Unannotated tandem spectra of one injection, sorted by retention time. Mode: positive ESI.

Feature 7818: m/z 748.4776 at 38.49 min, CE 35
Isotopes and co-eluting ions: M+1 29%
730.193 <100>
589.379 <90>
607.289 <73>
351.268 <7>
313.318 <7>
277.132 <7>
712.452 <2>

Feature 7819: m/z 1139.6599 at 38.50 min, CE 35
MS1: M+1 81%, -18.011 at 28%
1081.569 <100>
1121.620 <43>
1010.500 <5>
1053.511 <3>
1082.562 <2>
1111.471 <2>

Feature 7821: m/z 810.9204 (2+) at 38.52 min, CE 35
736.577 <100>
680.075 <43>
1164.504 <19>
788.033 <17>
722.627 <12>
737.399 <11>
665.900 <9>
1165.523 <9>
1065.491 <8>
666.589 <7>
1221.470 <7>
793.572 <6>
727.906 <5>
681.036 <5>
1066.426 <4>
994.323 <3>
1222.668 <3>
308.288 <3>
792.880 <3>
723.528 <2>
801.556 <2>
788.905 <2>

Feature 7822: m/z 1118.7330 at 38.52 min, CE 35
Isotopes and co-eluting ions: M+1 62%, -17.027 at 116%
918.675 <100>
978.912 <50>
886.328 <43>
774.332 <32>
558.228 <31>
781.685 <25>
827.132 <23>
1082.712 <14>
1082.100 <13>
650.081 <8>

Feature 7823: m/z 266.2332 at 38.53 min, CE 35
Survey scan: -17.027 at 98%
238.093 <100>
201.970 <66>
249.180 <26>
166.091 <10>
167.014 <9>
174.078 <6>
203.173 <3>
175.053 <3>
195.187 <2>

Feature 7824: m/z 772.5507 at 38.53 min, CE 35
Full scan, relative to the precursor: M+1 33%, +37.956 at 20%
589.353 <100>
754.308 <83>
516.304 <82>
502.367 <72>
496.315 <36>
631.298 <34>
534.279 <29>
549.985 <27>
547.499 <26>
545.577 <25>
492.252 <23>
315.194 <16>
510.305 <14>
575.444 <10>
283.253 <10>
353.100 <10>
239.100 <7>
490.440 <7>
710.105 <6>
478.403 <6>
347.340 <5>
712.129 <5>
737.496 <5>
275.334 <5>
464.263 <5>
488.281 <4>
652.717 <4>
574.596 <4>

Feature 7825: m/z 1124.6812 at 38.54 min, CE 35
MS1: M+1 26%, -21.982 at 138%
1066.649 <100>
1065.733 <33>
1106.622 <25>
1105.830 <7>
995.700 <6>
1038.620 <5>
1067.611 <4>
1096.592 <3>
994.717 <2>

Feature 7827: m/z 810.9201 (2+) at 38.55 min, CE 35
736.649 <100>
680.053 <42>
788.111 <18>
1164.573 <18>
722.584 <12>
1165.534 <12>
1065.602 <8>
665.794 <8>
1221.472 <7>
680.908 <6>
793.078 <6>
666.420 <5>
994.408 <4>
1222.481 <4>
727.898 <3>
308.111 <3>
794.052 <3>
1066.534 <2>
788.863 <2>
995.491 <2>

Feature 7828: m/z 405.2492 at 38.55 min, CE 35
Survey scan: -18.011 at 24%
396.237 <100>
349.033 <33>
331.386 <24>
388.033 <18>
385.056 <17>
363.312 <15>
391.009 <13>
375.361 <11>
130.116 <11>
207.032 <10>
243.252 <8>
319.341 <8>
289.208 <7>
184.218 <7>
265.266 <6>
348.417 <6>
279.233 <6>
376.773 <5>
310.014 <5>
329.101 <5>
397.132 <4>
306.324 <2>

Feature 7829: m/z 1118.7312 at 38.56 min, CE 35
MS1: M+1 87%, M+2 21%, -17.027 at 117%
1099.294 <100>
956.101 <86>
1039.823 <64>
788.235 <62>
1030.624 <51>
1086.125 <42>
1090.238 <40>
630.990 <35>
530.367 <33>
716.630 <33>
806.666 <30>
1082.597 <28>
918.762 <25>
945.916 <25>
1100.594 <24>
666.277 <20>
908.394 <16>
795.346 <15>
668.398 <14>
622.474 <13>
1091.046 <8>

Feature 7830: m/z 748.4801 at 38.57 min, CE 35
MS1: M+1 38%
730.178 <100>
589.364 <90>
607.268 <74>
351.179 <9>
313.387 <8>
277.168 <6>
712.475 <2>

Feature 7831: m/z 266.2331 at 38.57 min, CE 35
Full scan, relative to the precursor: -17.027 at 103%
237.965 <100>
202.030 <46>
248.976 <39>
166.029 <17>
167.076 <7>
223.123 <6>
173.980 <5>
138.032 <2>

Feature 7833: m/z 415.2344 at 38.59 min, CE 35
396.212 <100>
313.049 <68>
254.139 <63>
255.120 <54>
406.274 <48>
397.091 <43>
383.229 <41>
271.261 <30>
287.079 <27>
347.036 <27>
174.096 <23>
363.665 <22>
327.093 <21>
266.020 <19>
273.823 <19>
406.900 <18>
355.406 <18>
272.318 <17>
309.181 <16>
285.121 <14>
317.240 <14>
242.112 <14>
345.315 <12>
299.179 <11>
133.006 <11>
215.124 <10>
173.204 <10>
333.363 <9>

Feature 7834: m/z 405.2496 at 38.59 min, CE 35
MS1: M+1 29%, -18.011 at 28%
396.374 <100>
341.183 <42>
283.082 <29>
323.395 <25>
387.309 <24>
334.220 <18>
363.424 <17>
347.183 <17>
332.179 <15>
388.205 <14>
397.245 <12>
345.262 <12>
250.246 <9>
348.256 <7>
129.152 <6>
333.203 <4>
302.032 <4>
311.010 <3>
254.893 <2>

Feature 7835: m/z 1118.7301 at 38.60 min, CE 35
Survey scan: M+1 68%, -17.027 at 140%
1082.657 <100>
845.574 <98>
666.294 <67>
630.017 <48>
524.530 <45>
607.229 <45>
918.133 <42>
794.690 <13>
908.248 <12>

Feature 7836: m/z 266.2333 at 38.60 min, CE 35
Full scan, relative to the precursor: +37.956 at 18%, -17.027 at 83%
238.036 <100>
202.077 <55>
249.206 <44>
166.099 <8>
174.038 <8>
167.112 <7>
257.072 <3>

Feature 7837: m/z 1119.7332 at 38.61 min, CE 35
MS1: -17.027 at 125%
649.387 <100>
1090.923 <90>
937.374 <84>
902.797 <74>
918.664 <49>
1009.615 <28>
1091.679 <12>

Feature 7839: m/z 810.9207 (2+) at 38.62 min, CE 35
736.528 <100>
679.804 <30>
680.454 <22>
1164.471 <19>
666.036 <15>
787.814 <13>
722.609 <12>
737.379 <12>
788.582 <11>
1165.571 <10>
793.148 <8>
1065.384 <8>
1221.512 <8>
727.787 <7>
1066.527 <5>
1222.467 <5>
994.483 <4>
794.162 <4>
1166.531 <3>
801.599 <3>
780.041 <2>
723.472 <2>
308.191 <2>

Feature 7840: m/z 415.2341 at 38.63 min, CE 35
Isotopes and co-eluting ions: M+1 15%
396.320 <100>
397.242 <88>
254.024 <80>
399.706 <65>
347.136 <51>
403.847 <45>
317.062 <42>
210.834 <40>
313.286 <40>
345.943 <33>
326.857 <32>
383.165 <29>
150.832 <26>
246.812 <24>
190.792 <23>
240.208 <21>
369.382 <21>
392.017 <19>
174.173 <18>
271.301 <18>
286.825 <18>
283.856 <17>
398.169 <16>
299.084 <14>
386.142 <14>
407.497 <13>
255.715 <12>
281.278 <12>

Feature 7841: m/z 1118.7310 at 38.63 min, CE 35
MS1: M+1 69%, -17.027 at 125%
956.463 <100>
647.374 <71>
812.418 <70>
1012.444 <62>
852.471 <58>
729.320 <49>
317.133 <47>
827.560 <44>
989.574 <43>
809.253 <43>
389.306 <35>
938.599 <17>

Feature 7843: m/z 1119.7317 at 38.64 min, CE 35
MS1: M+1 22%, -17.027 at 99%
891.136 <100>
569.526 <75>
625.365 <67>
828.540 <51>
611.665 <38>
1101.657 <34>
1057.925 <24>
981.267 <20>
975.788 <13>
907.536 <13>
809.321 <9>
829.732 <8>
609.572 <8>
908.510 <4>

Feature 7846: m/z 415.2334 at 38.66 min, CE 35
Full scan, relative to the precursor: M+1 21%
399.809 <100>
346.930 <75>
396.403 <68>
313.138 <62>
407.037 <59>
406.197 <51>
403.889 <47>
254.177 <41>
391.872 <40>
393.767 <33>
383.921 <31>
327.166 <30>
373.865 <30>
299.045 <29>
349.407 <28>
398.475 <25>
383.175 <23>
334.317 <23>
210.934 <21>
273.244 <19>
150.874 <16>
215.140 <15>
381.410 <14>
317.158 <14>
229.287 <13>
325.268 <13>
174.980 <13>
378.373 <13>

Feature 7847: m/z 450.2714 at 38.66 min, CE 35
414.827 <100>
313.341 <45>
327.169 <29>
330.132 <20>
294.066 <19>
432.300 <17>
391.310 <10>
422.095 <9>
155.021 <8>
433.315 <8>
336.019 <8>
281.349 <8>
292.296 <7>
293.017 <6>
325.113 <6>
298.894 <5>
436.467 <5>
376.190 <5>
213.234 <4>
386.842 <4>
441.697 <3>
373.333 <3>
279.714 <3>
268.123 <3>
353.371 <2>
406.050 <2>

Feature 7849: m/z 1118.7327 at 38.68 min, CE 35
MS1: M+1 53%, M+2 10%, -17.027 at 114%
917.424 <100>
558.768 <78>
833.406 <77>
956.657 <50>
1054.296 <35>
563.273 <30>
907.497 <28>
779.289 <19>
697.561 <19>
652.462 <17>
667.242 <14>
1033.563 <13>
908.165 <11>
610.204 <7>

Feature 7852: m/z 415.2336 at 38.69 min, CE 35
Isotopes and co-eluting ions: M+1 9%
396.248 <100>
403.901 <86>
397.304 <63>
364.805 <56>
313.082 <50>
347.052 <44>
407.038 <39>
210.929 <28>
323.674 <26>
254.193 <26>
374.451 <25>
127.016 <24>
317.851 <23>
388.004 <20>
346.118 <19>
404.680 <17>
316.688 <17>
233.267 <14>
383.385 <13>
357.388 <12>
327.148 <12>
271.198 <11>
241.256 <9>
332.274 <9>
259.322 <9>
378.240 <8>
242.301 <8>
335.257 <8>

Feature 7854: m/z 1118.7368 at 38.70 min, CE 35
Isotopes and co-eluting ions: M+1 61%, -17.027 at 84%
551.554 <100>
524.725 <94>
906.486 <77>
1100.581 <47>
1101.289 <47>
861.975 <38>
987.962 <33>
682.578 <14>

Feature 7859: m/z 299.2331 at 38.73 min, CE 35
127.127 <100>
109.078 <91>
155.143 <42>
271.257 <24>
283.050 <9>
171.148 <9>
211.228 <9>
253.090 <8>
257.080 <6>
272.210 <5>
237.125 <5>
197.077 <5>
231.216 <4>
185.081 <3>
284.185 <3>
255.084 <3>
143.185 <2>
219.219 <2>
215.097 <2>

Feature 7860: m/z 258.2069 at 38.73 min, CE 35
76.052 <100>
240.156 <37>
183.147 <20>

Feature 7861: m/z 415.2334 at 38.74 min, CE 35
397.365 <100>
407.027 <78>
392.150 <28>
402.403 <27>
313.102 <27>
399.760 <23>
211.005 <21>
327.192 <21>
391.386 <18>
347.122 <16>
396.294 <15>
271.331 <14>
358.869 <11>
284.047 <11>
198.828 <10>
346.060 <10>
169.005 <10>
355.216 <9>
251.132 <8>
252.941 <8>
317.214 <7>
281.163 <7>
383.328 <7>
298.862 <7>
341.776 <7>
362.218 <6>
380.348 <5>
352.230 <5>

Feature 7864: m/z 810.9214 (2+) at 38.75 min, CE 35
736.542 <100>
679.761 <31>
680.462 <19>
1164.514 <18>
666.062 <13>
1165.533 <10>
737.458 <9>
788.550 <9>
722.969 <9>
1065.504 <8>
787.813 <8>
722.313 <6>
1221.473 <6>
793.348 <6>
727.715 <5>
1222.604 <4>
994.449 <4>
1066.691 <3>
308.248 <2>
801.623 <2>
794.040 <2>

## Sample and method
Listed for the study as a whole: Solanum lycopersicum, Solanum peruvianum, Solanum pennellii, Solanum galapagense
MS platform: LTQ-FT (Thermo Fisher Scientific)
This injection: organism: Solanum pennellii; cultivar: LA0716; tissue: fruit
Title: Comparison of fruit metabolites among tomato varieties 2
